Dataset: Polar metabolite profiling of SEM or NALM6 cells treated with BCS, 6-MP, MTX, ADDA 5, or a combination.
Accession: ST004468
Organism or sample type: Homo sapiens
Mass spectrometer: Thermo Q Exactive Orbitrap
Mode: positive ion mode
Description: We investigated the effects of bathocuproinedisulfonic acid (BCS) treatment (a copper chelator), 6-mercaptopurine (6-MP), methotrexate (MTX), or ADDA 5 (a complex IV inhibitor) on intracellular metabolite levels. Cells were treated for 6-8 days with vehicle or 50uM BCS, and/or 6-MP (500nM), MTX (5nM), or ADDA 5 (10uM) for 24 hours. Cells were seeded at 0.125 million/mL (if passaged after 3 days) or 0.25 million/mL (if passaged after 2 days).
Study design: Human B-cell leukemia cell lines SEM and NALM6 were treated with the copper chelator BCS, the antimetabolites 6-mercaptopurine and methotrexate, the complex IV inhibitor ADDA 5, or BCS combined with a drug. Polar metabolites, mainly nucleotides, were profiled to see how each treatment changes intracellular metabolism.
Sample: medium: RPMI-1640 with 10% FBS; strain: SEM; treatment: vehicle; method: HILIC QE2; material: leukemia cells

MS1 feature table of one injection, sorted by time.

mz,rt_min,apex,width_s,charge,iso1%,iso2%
85.073,0.12,2.4e5,14,-,-,-
85.079,0.12,2.4e5,9,-,-,-
99.079,0.24,1.5e6,12,-,-,-
100.087,0.24,1.1e6,11,-,-,-
100.039,0.24,4.0e5,14,-,-,-
249.145,0.24,2.5e5,23,-,-,-
98.078,0.24,1.9e5,20,-,-,-
88.095,0.24,1.6e5,18,-,-,-
182.112,0.24,1.5e5,32,-,-,-
137.095,0.24,1.4e5,20,-,-,-
221.114,0.24,1.4e5,20,-,-,-
158.129,0.24,1.3e5,18,-,-,-
187.119,0.24,1.3e5,24,-,-,-
125.094,0.24,1.3e5,8,-,-,-
112.051,0.27,1.4e6,15,-,-,-
124.051,0.27,9.0e5,18,-,-,-
84.064,0.27,4.0e5,14,-,-,-
195.135,0.27,2.8e5,11,-,-,-
124.077,0.29,3.8e5,15,-,-,-
133.063,0.29,1.7e5,79,-,-,-
261.145,0.32,1.4e5,29,-,-,-
224.150,0.32,1.4e5,23,-,-,-
265.140,0.32,1.3e5,44,-,-,-
98.074,0.34,4.4e5,21,-,-,-
117.066,0.39,8.1e5,9,-,-,-
233.150,0.39,2.7e5,17,-,-,-
179.027,0.39,2.4e5,6,-,-,-
86.072,0.39,2.4e5,9,-,-,-
350.156,0.39,1.7e5,11,-,-,-
101.034,0.42,1.6e6,9,-,-,-
136.087,0.42,1.5e6,80,-,-,-
115.050,0.42,1.5e6,6,-,-,-
76.039,0.42,1.5e6,6,-,-,-
87.055,0.42,1.2e6,8,-,-,-
115.087,0.42,1.1e6,8,-,-,-
99.092,0.42,9.2e5,8,-,-,-
86.084,0.42,8.4e5,6,-,-,-
100.087,0.42,7.8e5,8,-,-,-
109.076,0.42,6.6e5,8,-,-,-
158.092,0.42,6.2e5,8,-,-,-
124.096,0.42,3.8e5,18,-,-,-
124.049,0.42,3.6e5,11,-,-,-
100.050,0.42,3.4e5,9,-,-,-
90.055,0.42,3.2e5,6,-,-,-
108.056,0.42,2.9e5,12,-,-,-
179.112,0.42,2.9e5,21,-,-,-
109.063,0.42,2.1e5,32,-,-,-
139.106,0.42,1.5e5,24,-,-,-
112.063,0.42,1.4e5,54,-,-,-
113.054,0.42,1.2e5,17,-,-,-
107.060,0.44,1.5e6,9,-,-,-
125.071,0.44,1.2e6,24,-,-,-
99.068,0.44,5.4e5,23,-,-,-
96.068,0.44,4.4e5,12,-,-,-
141.113,0.44,2.1e5,39,-,-,-
237.145,0.44,1.2e5,24,-,-,-
105.045,0.47,2.5e5,17,-,-,-
85.073,0.54,1.2e5,15,-,-,-
205.119,0.59,1.8e5,6,-,-,-
181.145,0.59,1.3e5,8,-,-,-
97.063,0.64,5.4e5,9,-,-,-
99.068,0.64,5.3e5,9,-,-,-
82.048,0.64,2.9e5,18,-,-,-
124.072,0.64,2.6e5,21,-,-,-
124.102,0.64,2.6e5,6,-,-,-
107.060,0.67,1.6e6,6,-,-,-
124.051,0.67,1.0e6,20,-,-,-
98.047,0.67,9.8e5,12,-,-,-
96.068,0.67,5.9e5,9,-,-,-
98.068,0.67,3.8e5,15,-,-,-
80.049,0.67,2.3e5,8,-,-,-
95.024,0.67,1.3e5,14,-,-,-
86.084,0.69,7.9e5,14,-,-,-
125.095,0.72,1.4e5,33,-,-,-
115.050,0.80,1.2e6,6,-,-,-
115.087,0.80,9.8e5,6,-,-,-
100.087,0.80,9.7e5,8,-,-,-
296.131,0.80,8.6e5,17,-,-,-
420.331,0.80,8.2e5,9,-,-,-
84.056,0.80,7.8e5,8,-,-,-
99.092,0.80,6.9e5,18,-,-,-
96.056,0.80,6.1e5,15,-,-,-
158.092,0.80,6.1e5,6,-,-,-
99.068,0.80,5.7e5,21,-,-,-
237.196,0.80,4.2e5,39,-,-,-
721.505,0.80,3.9e5,14,-,-,-
90.055,0.80,2.8e5,21,-,-,-
110.060,0.80,1.4e5,24,-,-,-
518.256,0.80,1.3e5,23,-,-,-
358.367,0.80,1.3e5,35,-,-,-
112.050,0.82,1.4e6,20,-,-,-
76.039,0.82,1.4e6,15,-,-,-
197.103,0.82,1.0e6,100,-,-,-
180.096,0.82,6.0e5,125,-,-,-
126.093,0.82,4.9e5,59,-,-,-
86.073,0.82,1.7e5,15,-,-,-
72.068,0.85,8.9e5,18,-,-,-
135.079,0.85,2.6e5,12,-,-,-
258.146,0.85,1.6e5,18,-,-,-
205.108,0.85,1.4e5,38,-,-,-
